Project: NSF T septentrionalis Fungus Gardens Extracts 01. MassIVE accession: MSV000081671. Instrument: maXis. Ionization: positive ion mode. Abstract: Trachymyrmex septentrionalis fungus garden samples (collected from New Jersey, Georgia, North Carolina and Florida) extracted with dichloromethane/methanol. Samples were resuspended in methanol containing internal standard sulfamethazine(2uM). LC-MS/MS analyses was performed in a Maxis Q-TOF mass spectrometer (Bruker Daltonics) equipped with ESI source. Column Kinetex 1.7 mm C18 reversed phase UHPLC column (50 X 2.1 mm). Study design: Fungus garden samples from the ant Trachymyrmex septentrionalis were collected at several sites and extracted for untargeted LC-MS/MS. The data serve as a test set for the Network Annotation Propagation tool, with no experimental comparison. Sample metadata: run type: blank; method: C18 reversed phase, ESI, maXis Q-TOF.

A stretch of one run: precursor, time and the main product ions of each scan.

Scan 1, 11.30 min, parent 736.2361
176.034 : 4% / 223.062 : 7% / 225.061 : 10% / 226.039 : 4% / 227.202 : 3% / 228.206 : 4% / 237.079 : 100% / 238.079 : 50% / 239.076 : 55% / 240.080 : 24% / 241.072 : 7% / 242.094 : 3% / 257.100 : 3% / 258.097 : 4% / 279.199 : 3% / 285.007 : 3% / 292.222 : 3% / 299.009 : 3% / 300.073 : 3% / 301.129 : 3% / 311.201 : 3% / 312.094 : 5% / 313.097 : 4% / 314.093 : 4% / 356.059 : 3% / 416.040 : 3% / 423.369 : 4% / 433.298 : 3% / 449.212 : 3% / 455.319 : 3% / 535.371 : 3% / 569.349 : 3% / 579.489 : 4% / 607.451 : 3% / 619.372 : 3% / 725.237 : 3%

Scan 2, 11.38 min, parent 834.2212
223.063 : 23% / 224.067 : 6% / 225.042 : 12% / 227.041 : 4% / 239.092 : 6% / 266.998 : 6% / 281.052 : 11% / 285.013 : 14% / 286.009 : 6% / 297.088 : 6% / 299.060 : 42% / 300.063 : 18% / 301.067 : 3% / 303.020 : 4% / 341.020 : 11% / 342.013 : 4% / 343.011 : 3% / 355.070 : 100% / 356.069 : 30% / 357.067 : 14% / 359.029 : 21% / 360.030 : 13% / 361.039 : 3% / 371.101 : 19% / 372.104 : 8% / 373.090 : 7% / 415.030 : 5% / 416.040 : 4% / 419.006 : 4% / 429.089 : 12% / 430.089 : 3% / 431.089 : 4% / 446.127 : 3% / 779.205 : 12% / 780.214 : 4% / 781.209 : 4%

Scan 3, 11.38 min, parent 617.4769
191.071 : 8% / 217.037 : 6% / 241.097 : 12% / 255.228 : 5% / 286.010 : 3% / 287.016 : 10% / 288.005 : 4% / 302.054 : 6% / 303.091 : 5% / 357.061 : 11% / 358.062 : 11% / 359.074 : 7% / 360.074 : 5% / 401.007 : 7% / 402.002 : 4% / 404.976 : 9% / 405.004 : 7% / 418.039 : 5% / 422.003 : 5% / 433.066 : 6% / 462.228 : 5% / 504.440 : 6% / 535.406 : 5% / 542.430 : 4% / 556.451 : 7% / 558.520 : 4% / 559.516 : 100% / 560.435 : 4% / 560.523 : 57% / 562.719 : 3% / 581.224 : 6% / 614.357 : 3% / 615.537 : 5% / 615.573 : 3%

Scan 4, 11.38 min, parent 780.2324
221.089 : 11% / 223.060 : 16% / 225.057 : 17% / 268.983 : 14% / 283.051 : 14% / 285.007 : 13% / 286.004 : 17% / 298.086 : 11% / 299.062 : 43% / 300.064 : 26% / 301.060 : 24% / 342.018 : 10% / 343.012 : 17% / 355.071 : 89% / 356.072 : 91% / 357.071 : 100% / 358.066 : 41% / 359.024 : 17% / 359.064 : 29% / 360.029 : 14% / 361.025 : 20% / 362.030 : 17% / 363.018 : 10% / 371.103 : 43% / 372.102 : 44% / 373.095 : 81% / 374.102 : 34% / 375.092 : 17% / 429.089 : 34% / 430.090 : 22% / 431.083 : 56% / 432.088 : 21% / 433.086 : 15% / 446.116 : 11% / 447.127 : 21% / 448.124 : 12%

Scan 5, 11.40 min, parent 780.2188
207.026 : 7% / 223.067 : 13% / 224.061 : 9% / 225.044 : 11% / 266.998 : 7% / 268.980 : 12% / 281.048 : 14% / 285.009 : 16% / 286.009 : 19% / 287.006 : 21% / 288.014 : 13% / 297.080 : 9% / 299.065 : 35% / 300.064 : 18% / 301.065 : 18% / 302.062 : 16% / 341.020 : 18% / 342.014 : 8% / 343.019 : 21% / 355.070 : 64% / 356.074 : 41% / 357.069 : 100% / 358.070 : 26% / 359.035 : 13% / 359.066 : 14% / 360.032 : 10% / 360.071 : 10% / 361.027 : 18% / 362.031 : 9% / 363.016 : 7% / 371.095 : 11% / 374.105 : 6% / 375.075 : 8% / 431.086 : 33% / 432.080 : 8% / 780.209 : 34%

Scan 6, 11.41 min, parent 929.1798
239.093 : 4% / 245.088 : 3% / 262.175 : 2% / 281.052 : 2% / 285.005 : 2% / 297.818 : 2% / 299.064 : 5% / 301.057 : 6% / 302.074 : 3% / 303.026 : 3% / 323.295 : 2% / 341.013 : 2% / 355.074 : 6% / 356.068 : 4% / 357.071 : 8% / 358.072 : 3% / 359.031 : 8% / 360.075 : 2% / 373.074 : 4% / 375.079 : 2% / 404.011 : 3% / 429.097 : 5% / 430.095 : 3% / 537.954 : 2% / 577.496 : 2% / 610.984 : 2% / 753.293 : 3% / 869.120 : 2% / 869.223 : 100% / 870.222 : 71% / 871.052 : 3% / 871.219 : 85% / 872.224 : 37% / 873.228 : 15% / 874.217 : 4% / 875.222 : 4%

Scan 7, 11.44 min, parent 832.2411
221.085 : 20% / 222.083 : 3% / 223.062 : 3% / 225.044 : 18% / 226.042 : 5% / 239.096 : 29% / 240.098 : 7% / 241.093 : 4% / 267.003 : 5% / 268.984 : 3% / 281.051 : 20% / 285.010 : 11% / 299.062 : 51% / 300.061 : 17% / 301.065 : 6% / 341.018 : 6% / 344.981 : 3% / 355.071 : 100% / 356.071 : 36% / 357.068 : 20% / 359.028 : 23% / 360.032 : 4% / 361.026 : 4% / 373.083 : 7% / 374.095 : 3% / 400.988 : 3% / 415.039 : 28% / 416.037 : 11% / 417.036 : 4% / 418.997 : 4% / 419.997 : 3% / 429.089 : 13% / 430.096 : 4% / 431.089 : 3% / 489.046 : 3% / 503.107 : 5%

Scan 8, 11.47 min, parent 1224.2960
221.083 : 16% / 295.108 : 22% / 297.086 : 25% / 300.058 : 21% / 304.023 : 14% / 341.015 : 23% / 344.983 : 13% / 355.070 : 100% / 356.069 : 30% / 357.054 : 39% / 359.031 : 13% / 360.030 : 40% / 361.026 : 13% / 371.098 : 48% / 373.093 : 26% / 415.036 : 47% / 418.028 : 28% / 429.090 : 50% / 431.068 : 29% / 432.084 : 16% / 445.173 : 13% / 446.123 : 31% / 448.121 : 23% / 475.012 : 18% / 489.056 : 59% / 490.051 : 18% / 504.108 : 19% / 505.081 : 18% / 563.072 : 34% / 565.066 : 23% / 579.117 : 16% / 580.126 : 14% / 711.098 : 18% / 762.166 : 14% / 788.176 : 19% / 834.032 : 16%

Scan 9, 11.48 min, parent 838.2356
221.084 : 21% / 223.077 : 10% / 225.041 : 22% / 226.047 : 14% / 239.095 : 54% / 240.097 : 16% / 241.091 : 21% / 266.997 : 16% / 283.050 : 33% / 285.012 : 20% / 286.011 : 8% / 287.005 : 10% / 299.063 : 49% / 300.064 : 34% / 301.061 : 43% / 302.064 : 12% / 341.017 : 13% / 346.972 : 9% / 355.070 : 85% / 356.073 : 71% / 357.069 : 100% / 358.068 : 48% / 359.033 : 26% / 359.065 : 14% / 360.036 : 19% / 374.078 : 10% / 415.037 : 12% / 416.039 : 21% / 417.037 : 27% / 418.043 : 12% / 418.997 : 9% / 420.994 : 18% / 429.095 : 9% / 431.092 : 17% / 490.055 : 10% / 491.048 : 9%

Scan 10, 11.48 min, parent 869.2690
221.087 : 11% / 225.055 : 19% / 227.054 : 11% / 237.078 : 85% / 238.077 : 23% / 239.079 : 24% / 266.998 : 20% / 281.046 : 17% / 285.007 : 14% / 286.008 : 26% / 287.012 : 21% / 299.062 : 44% / 300.059 : 12% / 301.063 : 17% / 301.189 : 13% / 311.091 : 12% / 312.104 : 22% / 344.022 : 10% / 355.071 : 100% / 356.068 : 54% / 357.074 : 58% / 358.068 : 44% / 359.035 : 23% / 359.116 : 10% / 360.033 : 41% / 362.014 : 16% / 372.099 : 20% / 373.098 : 19% / 373.134 : 11% / 374.091 : 15% / 415.021 : 10% / 418.035 : 11% / 429.085 : 28% / 430.091 : 24% / 431.112 : 10% / 445.121 : 10%

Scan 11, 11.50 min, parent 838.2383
207.030 : 9% / 221.085 : 14% / 225.045 : 22% / 239.097 : 35% / 240.095 : 19% / 241.092 : 21% / 281.054 : 24% / 282.050 : 14% / 284.051 : 10% / 285.010 : 13% / 287.010 : 22% / 299.062 : 67% / 300.064 : 40% / 301.059 : 44% / 302.061 : 16% / 303.060 : 10% / 341.020 : 10% / 342.021 : 11% / 343.016 : 14% / 355.070 : 100% / 356.070 : 86% / 357.070 : 99% / 358.069 : 48% / 359.031 : 17% / 359.067 : 22% / 360.027 : 12% / 361.026 : 27% / 375.079 : 10% / 415.035 : 21% / 416.036 : 17% / 417.035 : 35% / 418.037 : 12% / 418.997 : 9% / 421.004 : 9% / 429.087 : 9% / 431.088 : 10%

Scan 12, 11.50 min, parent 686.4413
233.023 : 18% / 259.048 : 8% / 261.166 : 19% / 269.252 : 13% / 283.259 : 28% / 285.017 : 8% / 299.051 : 10% / 357.073 : 13% / 383.233 : 9% / 437.781 : 6% / 438.293 : 20% / 441.335 : 12% / 469.353 : 11% / 529.258 : 19% / 557.497 : 20% / 559.507 : 18% / 567.448 : 8% / 567.492 : 14% / 606.344 : 16% / 615.483 : 33% / 615.571 : 11% / 616.496 : 13% / 625.429 : 10% / 627.442 : 12% / 629.565 : 9% / 653.553 : 6% / 679.088 : 8% / 683.407 : 10% / 683.491 : 18% / 684.082 : 8% / 684.730 : 11% / 686.441 : 100%

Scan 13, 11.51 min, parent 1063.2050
281.055 : 2% / 300.060 : 2% / 355.071 : 3% / 359.037 : 5% / 360.030 : 2% / 430.908 : 2% / 432.105 : 2% / 469.110 : 2% / 475.003 : 4% / 475.989 : 2% / 478.012 : 2% / 487.086 : 3% / 541.116 : 2% / 542.117 : 3% / 550.007 : 3% / 581.117 : 3% / 594.966 : 2% / 759.036 : 2% / 791.999 : 2% / 859.574 : 2% / 956.944 : 2% / 985.047 : 3% / 991.484 : 2% / 1002.251 : 2% / 1003.245 : 99% / 1004.246 : 100% / 1004.496 : 3% / 1005.245 : 100% / 1006.245 : 60% / 1007.256 : 20% / 1008.243 : 7% / 1008.284 : 7% / 1009.241 : 2% / 1009.289 : 2% / 1010.243 : 2% / 1018.019 : 2%

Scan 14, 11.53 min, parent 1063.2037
295.094 : 1% / 299.076 : 1% / 301.053 : 1% / 344.997 : 1% / 355.071 : 3% / 430.084 : 1% / 467.104 : 1% / 468.128 : 1% / 507.101 : 3% / 536.954 : 1% / 541.118 : 3% / 542.115 : 2% / 542.156 : 1% / 543.117 : 2% / 566.098 : 1% / 616.134 : 2% / 625.037 : 1% / 684.302 : 1% / 729.978 : 1% / 818.002 : 2% / 1003.245 : 100% / 1004.247 : 80% / 1004.723 : 2% / 1005.248 : 77% / 1005.370 : 3% / 1006.247 : 46% / 1007.241 : 24% / 1008.249 : 9% / 1009.240 : 2%

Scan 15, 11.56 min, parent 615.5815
239.096 : 8% / 240.098 : 3% / 267.003 : 8% / 268.995 : 2% / 285.009 : 12% / 286.012 : 4% / 287.009 : 3% / 287.821 : 2% / 288.993 : 4% / 299.055 : 3% / 300.064 : 4% / 301.058 : 14% / 302.056 : 4% / 326.993 : 5% / 337.246 : 4% / 355.059 : 6% / 356.072 : 7% / 358.072 : 8% / 362.161 : 5% / 366.079 : 2% / 402.955 : 5% / 402.998 : 5% / 403.973 : 4% / 417.039 : 6% / 418.051 : 5% / 420.992 : 4% / 433.164 : 2% / 443.208 : 7% / 559.508 : 2% / 560.529 : 5% / 615.584 : 100%

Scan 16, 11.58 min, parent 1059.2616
236.853 : 4% / 239.099 : 6% / 281.052 : 4% / 285.016 : 5% / 297.081 : 11% / 301.055 : 6% / 355.071 : 35% / 356.080 : 6% / 360.041 : 5% / 361.045 : 5% / 371.102 : 13% / 373.108 : 4% / 415.043 : 19% / 419.006 : 5% / 429.097 : 7% / 430.092 : 4% / 431.090 : 5% / 433.064 : 4% / 447.115 : 5% / 475.007 : 12% / 476.001 : 16% / 489.054 : 17% / 490.054 : 6% / 534.977 : 5% / 563.080 : 17% / 564.075 : 6% / 575.104 : 5% / 637.099 : 6% / 668.961 : 5% / 690.158 : 5% / 758.033 : 5% / 1002.272 : 4% / 1003.247 : 100% / 1004.250 : 71% / 1005.239 : 40% / 1006.242 : 5%

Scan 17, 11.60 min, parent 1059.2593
223.060 : 11% / 225.047 : 17% / 266.998 : 17% / 281.046 : 12% / 300.065 : 26% / 341.019 : 17% / 342.021 : 13% / 355.066 : 38% / 356.101 : 11% / 357.072 : 19% / 359.030 : 25% / 360.046 : 12% / 361.036 : 10% / 373.095 : 12% / 415.034 : 25% / 429.081 : 19% / 435.069 : 10% / 446.118 : 12% / 461.957 : 12% / 476.002 : 18% / 476.997 : 13% / 489.051 : 31% / 490.051 : 24% / 563.086 : 15% / 563.134 : 15% / 564.076 : 27% / 565.075 : 16% / 566.058 : 12% / 731.210 : 11% / 941.044 : 11% / 973.952 : 13% / 1003.244 : 100% / 1004.235 : 53% / 1005.231 : 54% / 1005.289 : 17% / 1006.235 : 41%

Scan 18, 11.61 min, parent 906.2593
221.092 : 12% / 225.042 : 18% / 239.096 : 74% / 240.098 : 12% / 241.092 : 6% / 267.006 : 9% / 281.050 : 21% / 285.008 : 11% / 295.102 : 14% / 299.062 : 77% / 300.059 : 23% / 301.058 : 8% / 341.021 : 47% / 342.018 : 10% / 343.017 : 10% / 355.071 : 96% / 356.070 : 56% / 357.069 : 31% / 359.028 : 78% / 360.026 : 16% / 361.031 : 14% / 362.033 : 9% / 369.120 : 9% / 373.074 : 9% / 400.993 : 10% / 415.041 : 25% / 416.034 : 12% / 417.039 : 13% / 418.993 : 6% / 429.088 : 100% / 430.091 : 47% / 431.090 : 22% / 449.102 : 8% / 489.056 : 15% / 491.049 : 9% / 504.106 : 9%

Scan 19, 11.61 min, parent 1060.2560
299.062 : 44% / 341.013 : 13% / 344.979 : 14% / 355.074 : 42% / 356.072 : 29% / 357.069 : 13% / 359.028 : 67% / 373.094 : 18% / 374.128 : 13% / 376.045 : 13% / 400.997 : 16% / 415.041 : 31% / 416.067 : 16% / 417.035 : 13% / 429.092 : 20% / 430.086 : 13% / 430.115 : 15% / 474.999 : 30% / 476.000 : 31% / 478.962 : 13% / 490.051 : 22% / 493.009 : 18% / 549.016 : 27% / 550.036 : 13% / 561.076 : 13% / 563.075 : 35% / 564.080 : 15% / 580.100 : 26% / 668.974 : 15% / 713.479 : 13% / 1003.253 : 100% / 1004.251 : 59% / 1005.238 : 89% / 1006.255 : 19% / 1007.230 : 15% / 1057.895 : 14%

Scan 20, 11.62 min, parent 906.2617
221.081 : 11% / 225.043 : 36% / 239.096 : 45% / 240.095 : 18% / 241.095 : 12% / 266.998 : 6% / 281.053 : 19% / 283.060 : 5% / 285.008 : 9% / 286.010 : 7% / 295.104 : 8% / 299.060 : 58% / 300.065 : 8% / 301.058 : 11% / 313.112 : 10% / 341.016 : 16% / 342.019 : 12% / 343.013 : 8% / 344.983 : 6% / 355.070 : 100% / 356.074 : 34% / 357.069 : 14% / 359.028 : 50% / 360.030 : 10% / 361.027 : 13% / 373.080 : 17% / 400.986 : 6% / 415.039 : 24% / 417.035 : 6% / 419.002 : 10% / 429.091 : 76% / 430.089 : 35% / 431.086 : 14% / 432.089 : 6% / 489.055 : 14% / 503.109 : 7%

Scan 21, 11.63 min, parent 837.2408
221.087 : 17% / 222.086 : 16% / 225.049 : 19% / 227.028 : 13% / 228.036 : 20% / 239.094 : 58% / 240.096 : 10% / 241.094 : 18% / 281.048 : 26% / 282.051 : 16% / 285.006 : 11% / 286.013 : 18% / 299.060 : 73% / 300.067 : 40% / 301.059 : 46% / 328.972 : 11% / 341.027 : 18% / 342.019 : 10% / 344.975 : 13% / 346.993 : 10% / 355.070 : 89% / 356.070 : 100% / 357.068 : 56% / 358.074 : 30% / 359.032 : 22% / 360.037 : 20% / 361.025 : 32% / 373.083 : 9% / 374.082 : 16% / 375.076 : 11% / 402.988 : 13% / 415.035 : 25% / 416.033 : 26% / 417.034 : 30% / 418.040 : 11% / 431.089 : 14%

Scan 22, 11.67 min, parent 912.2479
208.036 : 12% / 221.085 : 26% / 225.041 : 16% / 226.046 : 32% / 239.097 : 24% / 268.981 : 10% / 269.977 : 11% / 282.059 : 14% / 283.043 : 11% / 297.106 : 13% / 299.064 : 37% / 300.063 : 37% / 301.061 : 45% / 341.021 : 10% / 342.020 : 15% / 344.011 : 14% / 344.972 : 14% / 355.072 : 100% / 356.069 : 71% / 357.071 : 67% / 358.072 : 21% / 359.033 : 30% / 359.067 : 31% / 360.031 : 41% / 361.029 : 37% / 372.105 : 11% / 373.088 : 12% / 402.984 : 10% / 415.044 : 16% / 417.033 : 15% / 420.991 : 14% / 429.086 : 41% / 430.088 : 59% / 431.083 : 44% / 490.048 : 11% / 909.588 : 17%

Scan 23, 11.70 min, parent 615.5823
209.103 : 9% / 255.056 : 9% / 270.982 : 12% / 285.010 : 16% / 299.075 : 4% / 301.061 : 17% / 307.012 : 10% / 343.005 : 5% / 355.062 : 7% / 355.089 : 11% / 356.073 : 6% / 357.043 : 9% / 358.068 : 22% / 360.072 : 6% / 362.794 : 3% / 393.306 : 9% / 401.000 : 7% / 403.977 : 7% / 417.043 : 7% / 419.989 : 5% / 422.001 : 5% / 435.033 : 8% / 471.338 : 8% / 485.365 : 6% / 489.003 : 5% / 493.052 : 6% / 499.361 : 5% / 518.995 : 6% / 525.295 : 6% / 560.524 : 14% / 599.441 : 9% / 613.457 : 6% / 613.629 : 7% / 615.578 : 100%

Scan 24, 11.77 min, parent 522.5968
298.359 : 5% / 301.099 : 2% / 317.214 : 5% / 354.301 : 3% / 386.991 : 4% / 392.085 : 2% / 463.189 : 4% / 467.301 : 7% / 474.371 : 7% / 520.282 : 3% / 522.601 : 100%

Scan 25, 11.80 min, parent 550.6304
207.004 : 4% / 216.143 : 3% / 230.055 : 3% / 233.160 : 2% / 281.049 : 4% / 285.008 : 2% / 287.996 : 2% / 296.315 : 2% / 298.327 : 4% / 299.346 : 2% / 333.141 : 2% / 341.071 : 3% / 355.062 : 3% / 367.447 : 3% / 390.985 : 2% / 413.942 : 4% / 490.314 : 2% / 495.006 : 1% / 534.458 : 4% / 546.574 : 2% / 548.350 : 2% / 550.627 : 100%

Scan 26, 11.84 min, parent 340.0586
172.865 : 10% / 200.055 : 10% / 229.007 : 8% / 303.148 : 12% / 312.064 : 8% / 323.181 : 4% / 338.276 : 13% / 338.344 : 10% / 340.058 : 100%

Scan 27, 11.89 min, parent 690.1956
223.075 : 20% / 225.050 : 20% / 226.040 : 15% / 227.041 : 31% / 239.094 : 21% / 240.098 : 37% / 241.093 : 28% / 244.052 : 11% / 269.983 : 16% / 282.058 : 17% / 286.011 : 15% / 288.011 : 13% / 300.059 : 13% / 342.017 : 28% / 343.010 : 30% / 344.020 : 23% / 345.015 : 14% / 355.067 : 16% / 356.071 : 36% / 357.071 : 39% / 358.067 : 32% / 359.027 : 34% / 359.073 : 17% / 360.027 : 25% / 360.071 : 11% / 361.028 : 100% / 362.029 : 51% / 363.023 : 23% / 420.976 : 11% / 421.985 : 13% / 422.981 : 11% / 431.081 : 23% / 432.092 : 33% / 477.000 : 12% / 478.000 : 24% / 686.442 : 12%

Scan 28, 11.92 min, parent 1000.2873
221.078 : 9% / 239.091 : 16% / 269.973 : 12% / 281.050 : 11% / 282.053 : 11% / 284.027 : 9% / 285.001 : 9% / 286.011 : 10% / 299.068 : 33% / 301.062 : 17% / 355.069 : 100% / 356.073 : 62% / 359.026 : 34% / 361.027 : 9% / 371.102 : 72% / 372.103 : 11% / 373.098 : 16% / 375.074 : 10% / 413.203 : 9% / 416.051 : 13% / 429.085 : 20% / 430.085 : 42% / 431.105 : 29% / 432.073 : 14% / 448.107 : 9% / 450.096 : 10% / 476.962 : 9% / 549.016 : 11% / 598.918 : 12% / 637.088 : 11% / 683.009 : 14% / 719.941 : 9% / 786.301 : 14% / 857.196 : 15% / 883.781 : 21% / 884.783 : 10%

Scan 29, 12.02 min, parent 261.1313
261.131 : 100% / 261.172 : 11%

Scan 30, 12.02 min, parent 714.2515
207.069 : 5% / 221.082 : 1% / 223.071 : 2% / 225.049 : 3% / 227.027 : 2% / 237.080 : 100% / 238.080 : 29% / 238.121 : 2% / 239.077 : 15% / 241.040 : 2% / 241.067 : 2% / 281.044 : 1% / 291.078 : 2% / 299.067 : 3% / 311.098 : 10% / 312.098 : 3% / 313.108 : 2% / 323.058 : 1% / 333.232 : 1% / 349.940 : 1% / 359.037 : 1% / 374.099 : 2% / 385.123 : 1% / 413.037 : 1% / 432.824 : 1% / 437.451 : 1% / 497.217 : 2% / 523.472 : 2% / 548.292 : 2% / 589.478 : 2% / 590.468 : 1% / 591.494 : 5% / 592.508 : 2% / 643.492 : 2% / 651.524 : 1% / 711.156 : 1%

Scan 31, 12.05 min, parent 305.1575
176.108 : 9% / 209.106 : 11% / 212.877 : 9% / 217.879 : 9% / 218.114 : 6% / 236.895 : 10% / 245.090 : 8% / 247.147 : 8% / 265.053 : 10% / 305.158 : 100%

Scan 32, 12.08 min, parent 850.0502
225.046 : 5% / 239.094 : 8% / 286.002 : 5% / 293.037 : 5% / 296.102 : 5% / 299.066 : 11% / 341.031 : 8% / 369.021 : 5% / 373.913 : 6% / 392.892 : 6% / 419.143 : 5% / 458.058 : 11% / 479.251 : 7% / 505.176 : 7% / 507.354 : 7% / 550.147 : 5% / 563.977 : 5% / 578.523 : 5% / 588.206 : 5% / 591.650 : 5% / 603.497 : 5% / 615.366 : 7% / 631.509 : 5% / 651.331 : 7% / 680.959 : 6% / 700.486 : 5% / 713.969 : 5% / 730.979 : 5% / 739.428 : 8% / 765.947 : 6% / 790.467 : 6% / 794.543 : 5% / 807.999 : 100% / 809.014 : 19% / 810.014 : 11% / 816.475 : 5%

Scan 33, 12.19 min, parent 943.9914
270.889 : 6% / 302.941 : 5% / 319.182 : 7% / 362.926 : 5% / 372.910 : 6% / 390.981 : 5% / 422.355 : 6% / 435.174 : 6% / 462.267 : 6% / 474.831 : 10% / 592.544 : 5% / 596.711 : 3% / 613.337 : 7% / 625.397 : 4% / 666.613 : 4% / 676.677 : 6% / 679.114 : 4% / 693.475 : 7% / 697.532 : 4% / 719.512 : 7% / 744.834 : 5% / 748.300 : 5% / 776.006 : 8% / 780.506 : 3% / 786.394 : 7% / 791.737 : 6% / 807.058 : 4% / 823.903 : 4% / 845.001 : 6% / 871.795 : 4% / 873.252 : 6% / 877.002 : 7% / 882.999 : 6% / 909.342 : 4% / 922.052 : 8% / 943.989 : 100%

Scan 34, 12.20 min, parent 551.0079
258.893 : 42% / 263.025 : 38% / 305.102 : 45% / 308.738 : 42% / 317.298 : 45% / 321.931 : 36% / 341.344 : 32% / 344.015 : 33% / 368.045 : 39% / 375.936 : 38% / 376.011 : 33% / 385.460 : 34% / 386.453 : 36% / 412.961 : 34% / 413.929 : 32% / 424.965 : 30% / 430.911 : 36% / 439.965 : 40% / 442.752 : 38% / 450.477 : 35% / 453.966 : 100% / 454.481 : 48% / 462.976 : 32% / 463.018 : 31% / 478.130 : 31% / 480.998 : 30% / 481.053 : 33% / 481.484 : 49% / 537.825 : 46% / 545.901 : 34%

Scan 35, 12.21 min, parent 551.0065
190.901 : 51% / 275.260 : 31% / 296.952 : 39% / 298.817 : 41% / 303.072 : 33% / 304.767 : 35% / 315.374 : 52% / 341.937 : 34% / 345.744 : 31% / 354.889 : 41% / 359.332 : 29% / 363.133 : 34% / 367.445 : 29% / 394.458 : 34% / 427.745 : 42% / 432.219 : 48% / 441.478 : 100% / 441.998 : 49% / 442.490 : 33% / 443.254 : 30% / 468.032 : 47% / 479.461 : 35% / 480.004 : 31% / 488.956 : 32% / 523.967 : 32% / 525.224 : 35% / 536.998 : 42% / 540.010 : 32% / 543.975 : 39% / 545.978 : 30%

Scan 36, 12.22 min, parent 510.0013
230.938 : 23% / 237.221 : 23% / 257.247 : 31% / 257.801 : 22% / 262.957 : 33% / 285.284 : 26% / 305.838 : 30% / 313.019 : 24% / 317.194 : 21% / 321.977 : 40% / 322.853 : 26% / 324.847 : 23% / 331.923 : 39% / 333.058 : 35% / 347.807 : 29% / 357.205 : 31% / 360.373 : 38% / 363.787 : 30% / 389.197 : 27% / 393.438 : 40% / 395.484 : 100% / 398.829 : 29% / 410.699 : 25% / 418.722 : 23% / 421.007 : 23% / 432.314 : 22% / 442.485 : 28% / 443.000 : 38% / 447.342 : 27% / 451.539 : 21% / 452.521 : 24% / 453.950 : 23% / 464.520 : 31% / 471.002 : 32% / 480.479 : 45% / 489.999 : 27%

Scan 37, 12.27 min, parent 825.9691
230.891 : 5% / 286.986 : 5% / 289.869 : 5% / 300.202 : 7% / 303.972 : 5% / 331.233 : 6% / 354.898 : 6% / 363.731 : 5% / 372.082 : 5% / 399.306 : 6% / 472.794 : 5% / 484.731 : 6% / 494.342 : 5% / 533.010 : 5% / 553.693 : 6% / 564.929 : 5% / 586.117 : 5% / 597.848 : 6% / 605.244 : 5% / 610.744 : 6% / 658.557 : 5% / 660.854 : 7% / 665.862 : 7% / 666.023 : 5% / 667.382 : 6% / 668.966 : 6% / 682.126 : 5% / 688.733 : 4% / 693.960 : 14% / 723.729 : 5% / 736.732 : 8% / 783.921 : 9% / 785.919 : 7% / 809.235 : 9% / 822.023 : 9% / 825.972 : 100%

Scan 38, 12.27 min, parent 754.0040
188.919 : 5% / 209.034 : 7% / 240.925 : 7% / 346.827 : 7% / 417.278 : 7% / 447.913 : 5% / 465.206 : 6% / 487.166 : 6% / 500.663 : 5% / 511.239 : 5% / 511.985 : 4% / 514.930 : 4% / 516.837 : 9% / 521.884 : 7% / 529.814 : 7% / 548.195 : 7% / 557.270 : 6% / 561.916 : 5% / 565.746 : 9% / 579.935 : 7% / 589.188 : 7% / 589.625 : 7% / 600.845 : 4% / 608.883 : 7% / 658.323 : 8% / 671.020 : 4% / 675.664 : 4% / 687.691 : 5% / 711.954 : 100% / 712.116 : 7% / 712.946 : 11% / 713.958 : 38% / 714.039 : 5% / 714.952 : 14% / 715.989 : 4% / 743.773 : 4%

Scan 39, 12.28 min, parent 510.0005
198.933 : 19% / 214.917 : 43% / 226.122 : 21% / 233.033 : 24% / 249.001 : 26% / 257.248 : 37% / 265.913 : 22% / 312.954 : 20% / 354.856 : 23% / 357.973 : 31% / 359.262 : 21% / 363.367 : 24% / 386.475 : 100% / 390.249 : 29% / 395.481 : 79% / 400.701 : 20% / 404.484 : 53% / 406.480 : 21% / 418.792 : 25% / 423.864 : 30% / 424.488 : 22% / 426.985 : 30% / 431.253 : 31% / 431.416 : 25% / 432.656 : 28% / 433.488 : 23% / 433.943 : 34% / 442.482 : 66% / 451.482 : 42% / 463.834 : 25% / 469.169 : 28% / 477.195 : 30% / 489.504 : 29%

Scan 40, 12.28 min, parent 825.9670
214.920 : 5% / 250.934 : 2% / 262.158 : 5% / 350.999 : 3% / 394.994 : 3% / 409.222 : 3% / 448.021 : 5% / 461.806 : 5% / 485.757 : 3% / 506.902 : 4% / 506.987 : 6% / 528.754 : 3% / 539.214 : 3% / 573.323 : 2% / 579.187 : 8% / 585.981 : 3% / 610.752 : 5% / 613.634 : 3% / 614.424 : 4% / 626.661 : 4% / 649.813 : 3% / 665.496 : 3% / 665.566 : 3% / 667.492 : 4% / 693.954 : 3% / 700.011 : 5% / 714.502 : 5% / 733.246 : 3% / 736.292 : 5% / 745.250 : 5% / 746.607 : 3% / 783.564 : 2% / 784.911 : 3% / 807.489 : 3% / 822.018 : 3% / 825.969 : 100%
